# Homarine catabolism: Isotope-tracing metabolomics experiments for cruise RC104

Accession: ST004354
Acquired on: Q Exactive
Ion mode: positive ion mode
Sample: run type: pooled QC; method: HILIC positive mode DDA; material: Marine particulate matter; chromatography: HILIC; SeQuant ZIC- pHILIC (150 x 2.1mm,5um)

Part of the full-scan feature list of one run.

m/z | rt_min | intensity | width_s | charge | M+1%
95.050 | 10.20 | 4.3e4 | 9 | - | -
259.147 | 10.20 | 3.8e4 | 11 | - | -
164.136 | 10.20 | 2.3e4 | 36 | - | -
186.185 | 10.20 | 1.9e4 | 16 | - | -
127.050 | 10.20 | 1.8e4 | 66 | - | -
97.040 | 10.20 | 1.4e4 | 21 | - | -
238.984 | 10.20 | 1.1e4 | 12 | - | -
89.060 | 10.20 | 1.0e4 | 6 | - | -
179.073 | 10.22 | 5.1e4 | 22 | - | -
114.055 | 10.22 | 4.2e4 | 18 | - | -
233.112 | 10.22 | 3.9e4 | 30 | - | -
603.065 | 10.22 | 3.8e4 | 38 | - | -
218.113 | 10.22 | 3.5e4 | 54 | - | -
155.981 | 10.22 | 3.2e4 | 70 | - | -
741.097 | 10.22 | 2.5e4 | 55 | - | -
62.019 | 10.22 | 1.9e4 | 21 | - | -
123.616 | 10.22 | 1.4e4 | 16 | - | -
73.029 | 10.24 | 4.6e4 | 8 | - | -
120.024 | 10.24 | 4.3e4 | 14 | - | -
215.089 | 10.24 | 3.4e4 | 17 | - | -
656.069 | 10.24 | 2.8e4 | 36 | - | -
216.096 | 10.24 | 2.5e4 | 27 | - | -
182.987 | 10.24 | 1.7e4 | 75 | - | -
91.041 | 10.24 | 1.5e4 | 49 | - | -
96.045 | 10.24 | 1.4e4 | 6 | - | -
557.052 | 10.26 | 5.0e4 | 34 | - | -
135.067 | 10.26 | 4.3e4 | 7 | - | -
166.053 | 10.26 | 4.0e4 | 44 | - | -
135.031 | 10.26 | 3.7e4 | 10 | - | -
84.058 | 10.26 | 2.8e4 | 12 | - | -
61.011 | 10.26 | 2.7e4 | 9 | - | -
228.232 | 10.26 | 2.0e4 | 35 | - | -
174.011 | 10.26 | 1.8e4 | 7 | - | -
216.094 | 10.26 | 1.7e4 | 56 | - | -
245.095 | 10.26 | 1.7e4 | 58 | - | -
135.065 | 10.28 | 3.3e4 | 21 | - | -
71.038 | 10.28 | 3.3e4 | 62 | - | -
715.562 | 10.28 | 2.7e4 | 39 | - | -
217.089 | 10.28 | 2.3e4 | 19 | - | -
90.061 | 10.28 | 2.2e4 | 28 | - | -
130.159 | 10.30 | 2.9e4 | 48 | - | -
819.073 | 10.30 | 2.6e4 | 21 | - | -
869.080 | 10.30 | 2.6e4 | 38 | - | -
714.028 | 10.30 | 2.4e4 | 54 | - | -
725.048 | 10.30 | 1.5e4 | 32 | - | -
181.031 | 10.30 | 1.3e4 | 5 | - | -
658.066 | 10.32 | 4.3e4 | 19 | - | -
84.058 | 10.32 | 3.3e4 | 6 | - | -
101.071 | 10.32 | 3.3e4 | 18 | - | -
662.060 | 10.32 | 3.2e4 | 46 | - | -
722.051 | 10.32 | 1.7e4 | 34 | - | -
392.287 | 10.32 | 1.3e4 | 8 | - | -
344.041 | 10.34 | 5.0e4 | 35 | - | -
554.555 | 10.34 | 3.0e4 | 13 | - | -
364.551 | 10.34 | 2.5e4 | 39 | - | -
151.131 | 10.34 | 1.9e4 | 64 | - | -
83.056 | 10.34 | 1.6e4 | 21 | - | -
68.050 | 10.34 | 1.0e4 | 18 | - | -
170.048 | 10.36 | 4.0e4 | 47 | - | -
138.022 | 10.36 | 3.9e4 | 44 | - | -
232.044 | 10.36 | 2.8e4 | 62 | - | -
262.145 | 10.36 | 2.5e4 | 17 | - | -
359.508 | 10.36 | 1.8e4 | 21 | - | -
200.001 | 10.36 | 1.4e4 | 6 | - | -
550.561 | 10.36 | 1.4e4 | 6 | - | -
128.687 | 10.36 | 1.4e4 | 10 | - | -
129.446 | 10.36 | 1.4e4 | 12 | - | -
447.052 | 10.38 | 5.2e4 | 29 | - | -
503.051 | 10.38 | 3.9e4 | 29 | - | -
95.050 | 10.38 | 3.4e4 | 30 | - | -
714.564 | 10.38 | 3.3e4 | 21 | - | -
713.565 | 10.38 | 3.2e4 | 28 | - | -
130.050 | 10.38 | 2.5e4 | 31 | - | -
722.015 | 10.38 | 2.4e4 | 43 | - | -
199.180 | 10.38 | 2.2e4 | 25 | - | -
147.092 | 10.38 | 2.1e4 | 35 | - | -
743.094 | 10.38 | 1.7e4 | 28 | - | -
548.065 | 10.38 | 1.7e4 | 24 | - | -
309.551 | 10.38 | 1.3e4 | 7 | - | -
237.146 | 10.40 | 5.2e4 | 18 | - | -
135.454 | 10.40 | 4.0e4 | 7 | - | -
391.284 | 10.40 | 3.9e4 | 207 | - | -
129.075 | 10.40 | 3.5e4 | 13 | - | -
105.090 | 10.40 | 2.5e4 | 43 | - | -
711.567 | 10.40 | 2.5e4 | 17 | - | -
184.984 | 10.40 | 2.2e4 | 52 | - | -
141.067 | 10.40 | 2.1e4 | 34 | - | -
611.053 | 10.40 | 1.9e4 | 12 | - | -
875.570 | 10.40 | 1.6e4 | 43 | - | -
358.510 | 10.40 | 1.5e4 | 29 | - | -
745.092 | 10.40 | 1.4e4 | 43 | - | -
73.035 | 10.40 | 1.3e4 | 28 | - | -
389.056 | 10.42 | 4.2e4 | 39 | - | -
366.549 | 10.42 | 4.1e4 | 12 | - | -
660.062 | 10.42 | 3.7e4 | 29 | - | -
552.558 | 10.42 | 3.4e4 | 31 | - | -
710.569 | 10.42 | 1.7e4 | 17 | - | -
131.066 | 10.42 | 1.6e4 | 10 | - | -
343.005 | 10.42 | 1.4e4 | 36 | - | -
158.154 | 10.42 | 1.4e4 | 15 | - | -
99.056 | 10.42 | 1.3e4 | 7 | - | -
870.079 | 10.44 | 5.1e4 | 27 | - | -
341.045 | 10.44 | 3.3e4 | 26 | - | -
712.567 | 10.44 | 3.2e4 | 54 | - | -
84.058 | 10.44 | 2.8e4 | 31 | - | -
821.069 | 10.44 | 2.4e4 | 30 | - | -
600.019 | 10.44 | 2.3e4 | 25 | - | -
551.560 | 10.44 | 1.8e4 | 53 | - | -
167.958 | 10.44 | 1.8e4 | 62 | - | -
717.559 | 10.44 | 1.5e4 | 9 | - | -
823.066 | 10.44 | 1.4e4 | 42 | - | -
196.067 | 10.44 | 1.2e4 | 14 | - | -
88.040 | 10.44 | 1.2e4 | 15 | - | -
312.547 | 10.46 | 4.6e4 | 30 | - | -
604.064 | 10.46 | 4.4e4 | 24 | - | -
178.123 | 10.46 | 3.4e4 | 28 | - | -
124.006 | 10.46 | 2.6e4 | 56 | - | -
367.547 | 10.46 | 1.8e4 | 36 | - | -
357.286 | 10.46 | 1.7e4 | 19 | - | -
397.044 | 10.46 | 1.7e4 | 36 | - | -
199.005 | 10.46 | 1.4e4 | 48 | - | -
392.051 | 10.48 | 3.2e4 | 10 | - | -
873.573 | 10.48 | 2.4e4 | 29 | - | -
234.041 | 10.48 | 1.5e4 | 36 | - | -
871.575 | 10.48 | 1.4e4 | 14 | - | -
549.064 | 10.50 | 4.8e4 | 38 | - | -
417.555 | 10.50 | 4.2e4 | 39 | - | -
553.557 | 10.50 | 4.0e4 | 45 | - | -
311.548 | 10.50 | 4.0e4 | 33 | - | -
365.550 | 10.50 | 3.3e4 | 16 | - | -
708.072 | 10.50 | 3.1e4 | 52 | - | -
473.553 | 10.50 | 2.1e4 | 14 | - | -
449.049 | 10.50 | 1.9e4 | 31 | - | -
367.497 | 10.52 | 2.6e4 | 13 | - | -
416.556 | 10.52 | 2.4e4 | 24 | - | -
874.571 | 10.52 | 2.2e4 | 31 | - | -
443.058 | 10.52 | 1.9e4 | 20 | - | -
241.154 | 10.52 | 1.9e4 | 113 | - | -
314.544 | 10.52 | 1.8e4 | 31 | - | -
664.057 | 10.52 | 1.7e4 | 28 | - | -
158.117 | 10.52 | 1.3e4 | 12 | - | -
172.007 | 10.54 | 3.9e4 | 70 | - | -
184.967 | 10.54 | 2.8e4 | 50 | - | -
599.021 | 10.54 | 2.1e4 | 20 | - | -
394.048 | 10.54 | 1.7e4 | 30 | - | -
242.222 | 10.54 | 1.4e4 | 27 | - | -
220.133 | 10.54 | 1.1e4 | 22 | - | -
343.295 | 10.54 | 1.1e4 | 10 | - | -
420.550 | 10.57 | 5.0e4 | 24 | 1 | 42
289.041 | 10.57 | 2.8e4 | 45 | - | -
127.039 | 10.57 | 1.7e4 | 18 | - | -
472.555 | 10.57 | 1.5e4 | 12 | - | -
474.552 | 10.57 | 1.4e4 | 10 | - | -
223.096 | 10.57 | 1.3e4 | 29 | - | -
135.101 | 10.57 | 1.2e4 | 8 | - | -
495.063 | 10.59 | 2.6e4 | 39 | - | -
151.042 | 10.59 | 2.2e4 | 18 | - | -
145.049 | 10.59 | 2.2e4 | 16 | - | -
215.089 | 10.59 | 2.2e4 | 13 | - | -
872.575 | 10.59 | 1.8e4 | 16 | - | -
157.170 | 10.59 | 1.8e4 | 31 | - | -
555.554 | 10.59 | 1.5e4 | 30 | - | -
360.507 | 10.59 | 1.4e4 | 20 | - | -
202.100 | 10.59 | 1.2e4 | 8 | - | -
93.055 | 10.61 | 4.9e4 | 17 | - | -
337.051 | 10.61 | 3.8e4 | 33 | - | -
163.060 | 10.61 | 3.6e4 | 19 | - | -
471.556 | 10.61 | 1.9e4 | 5 | - | -
163.079 | 10.61 | 1.9e4 | 34 | - | -
315.050 | 10.61 | 1.6e4 | 9 | - | -
173.059 | 10.61 | 1.3e4 | 30 | - | -
186.965 | 10.61 | 1.2e4 | 32 | - | -
183.996 | 10.61 | 1.1e4 | 9 | - | -
602.017 | 10.61 | 1.0e4 | 14 | - | -
107.061 | 10.61 | 9.4e3 | 12 | - | -
98.060 | 10.63 | 5.0e4 | 30 | - | -
85.029 | 10.63 | 4.1e4 | 21 | - | -
202.093 | 10.63 | 1.9e4 | 18 | - | -
141.138 | 10.63 | 9.9e3 | 18 | - | -
193.089 | 10.65 | 3.4e4 | 12 | - | -
313.053 | 10.65 | 2.9e4 | 16 | - | -
248.124 | 10.65 | 2.5e4 | 31 | - | -
310.550 | 10.65 | 2.4e4 | 43 | - | -
550.561 | 10.65 | 1.5e4 | 13 | - | -
817.075 | 10.65 | 1.4e4 | 36 | - | -
175.108 | 10.65 | 1.0e4 | 11 | - | -
313.545 | 10.67 | 3.1e4 | 38 | - | -
277.089 | 10.67 | 1.7e4 | 16 | - | -
83.066 | 10.67 | 1.7e4 | 34 | - | -
193.133 | 10.67 | 1.2e4 | 43 | - | -
73.035 | 10.67 | 1.0e4 | 13 | - | -
182.970 | 10.70 | 3.0e4 | 44 | - | -
739.100 | 10.70 | 1.8e4 | 62 | - | -
174.004 | 10.70 | 1.2e4 | 25 | - | -
158.154 | 10.70 | 1.2e4 | 21 | - | -
88.096 | 10.70 | 1.1e4 | 13 | - | -
218.964 | 10.70 | 9.5e3 | 9 | - | -
558.051 | 10.72 | 2.7e4 | 27 | - | -
339.264 | 10.72 | 1.2e4 | 13 | - | -
578.561 | 10.74 | 1.2e4 | 14 | - | -
